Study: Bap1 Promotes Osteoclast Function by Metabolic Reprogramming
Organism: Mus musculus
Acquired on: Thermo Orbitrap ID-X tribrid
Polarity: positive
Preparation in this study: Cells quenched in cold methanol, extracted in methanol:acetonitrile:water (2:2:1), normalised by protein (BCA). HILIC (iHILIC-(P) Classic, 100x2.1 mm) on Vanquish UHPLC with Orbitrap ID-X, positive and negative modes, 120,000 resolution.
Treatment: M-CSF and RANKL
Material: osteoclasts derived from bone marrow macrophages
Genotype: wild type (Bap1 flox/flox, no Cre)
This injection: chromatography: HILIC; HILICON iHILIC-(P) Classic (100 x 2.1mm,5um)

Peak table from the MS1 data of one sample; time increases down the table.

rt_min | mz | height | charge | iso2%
12.00 | 504.734 | 1.8e4 | - | -
12.00 | 398.770 | 1.8e4 | - | -
12.00 | 164.898 | 1.7e4 | - | -
12.00 | 656.725 | 1.7e4 | - | -
12.00 | 460.745 | 1.7e4 | - | -
12.00 | 428.822 | 1.6e4 | - | -
12.00 | 526.716 | 1.5e4 | - | -
12.00 | 334.803 | 1.5e4 | - | -
12.00 | 444.796 | 1.2e4 | - | -
12.00 | 588.716 | 1.2e4 | - | -
12.00 | 446.769 | 1.2e4 | - | -
12.00 | 344.840 | 1.2e4 | - | -
12.00 | 796.699 | 1.1e4 | - | -
12.00 | 286.836 | 1.0e4 | - | -
12.00 | 780.725 | 1.0e4 | - | -
12.00 | 728.690 | 9.0e3 | - | -
12.00 | 552.759 | 8.8e3 | - | -
12.00 | 592.777 | 8.4e3 | - | -
12.00 | 446.795 | 8.1e3 | - | -
12.00 | 630.733 | 8.0e3 | - | -
12.00 | 364.842 | 6.9e3 | - | -
12.00 | 672.700 | 6.7e3 | - | -
12.00 | 756.681 | 6.4e3 | - | -
12.00 | 132.056 | 6.0e3 | - | -
12.00 | 326.829 | 4.8e3 | - | -
12.03 | 216.868 | 2.0e5 | - | -
12.03 | 298.814 | 1.8e5 | - | -
12.03 | 338.806 | 1.4e5 | - | -
12.03 | 96.928 | 6.4e4 | - | -
12.03 | 300.812 | 6.2e4 | - | -
12.03 | 218.866 | 4.5e4 | - | -
12.03 | 296.847 | 3.8e4 | - | -
12.03 | 354.780 | 3.3e4 | - | -
12.03 | 160.905 | 2.7e4 | - | -
12.03 | 160.898 | 2.6e4 | - | -
12.03 | 314.788 | 2.3e4 | - | -
12.03 | 318.829 | 2.0e4 | - | -
12.03 | 180.872 | 1.8e4 | - | -
12.03 | 312.821 | 1.7e4 | - | -
12.03 | 628.735 | 1.7e4 | - | -
12.03 | 650.717 | 1.5e4 | - | -
12.03 | 468.776 | 1.4e4 | - | -
12.03 | 356.778 | 1.4e4 | - | -
12.03 | 606.753 | 1.3e4 | - | -
12.03 | 544.752 | 1.3e4 | - | -
12.03 | 712.717 | 1.2e4 | - | -
12.03 | 316.786 | 1.2e4 | - | -
12.03 | 422.750 | 9.1e3 | - | -
12.03 | 358.821 | 9.0e3 | - | -
12.03 | 374.795 | 8.4e3 | - | -
12.03 | 714.716 | 6.9e3 | - | -
12.03 | 506.732 | 5.8e3 | - | -
12.03 | 698.743 | 5.8e3 | - | -
12.03 | 736.698 | 5.7e3 | - | -
12.03 | 234.840 | 5.7e3 | - | -
12.03 | 666.690 | 5.5e3 | - | -
12.03 | 390.769 | 5.5e3 | - | -
12.06 | 274.865 | 3.8e4 | - | -
12.06 | 420.752 | 2.3e4 | - | -
12.06 | 232.842 | 2.0e4 | - | -
12.06 | 160.908 | 1.0e4 | - | -
12.06 | 276.863 | 7.8e3 | - | -
12.06 | 644.709 | 7.2e3 | - | -
12.06 | 400.768 | 6.2e3 | - | -
12.09 | 290.839 | 1.0e4 | - | -
12.12 | 137.065 | 4.2e3 | - | -
12.15 | 236.909 | 4.7e4 | - | -
12.15 | 230.140 | 5.6e3 | - | -
12.15 | 238.907 | 4.2e3 | - | -
12.15 | 199.152 | 3.8e3 | - | -
12.19 | 252.883 | 2.8e4 | - | -
12.19 | 112.112 | 1.4e4 | - | -
12.19 | 254.881 | 5.0e3 | - | -
12.22 | 94.930 | 2.1e5 | - | -
12.22 | 129.139 | 8.7e3 | - | -
12.22 | 328.795 | 4.3e3 | - | -
12.25 | 146.165 | 7.0e4 | 1 | -
12.28 | 173.479 | 1.1e4 | - | -
12.28 | 274.274 | 6.7e3 | - | -
12.28 | 318.300 | 5.0e3 | - | -
12.28 | 160.181 | 4.2e3 | - | -
12.28 | 146.118 | 3.9e3 | - | -
12.31 | 141.113 | 1.3e4 | - | -
12.31 | 218.186 | 5.0e3 | - | -
12.35 | 138.091 | 1.9e5 | - | -
12.35 | 146.980 | 1.6e5 | - | -
12.35 | 235.913 | 2.5e4 | - | -
12.35 | 604.384 | 6.5e3 | - | -
12.35 | 97.065 | 5.8e3 | - | -
12.35 | 415.212 | 5.0e3 | - | -
12.38 | 111.080 | 5.7e3 | - | -
12.38 | 214.927 | 5.4e3 | - | -
12.41 | 494.793 | 5.9e3 | - | -
12.41 | 342.847 | 5.6e3 | - | -
12.41 | 472.811 | 5.1e3 | - | -
12.41 | 136.112 | 4.5e3 | - | -
12.41 | 137.065 | 4.2e3 | - | -
12.41 | 450.829 | 4.0e3 | - | -
12.44 | 114.066 | 6.9e4 | - | -
12.44 | 132.077 | 3.6e4 | - | -
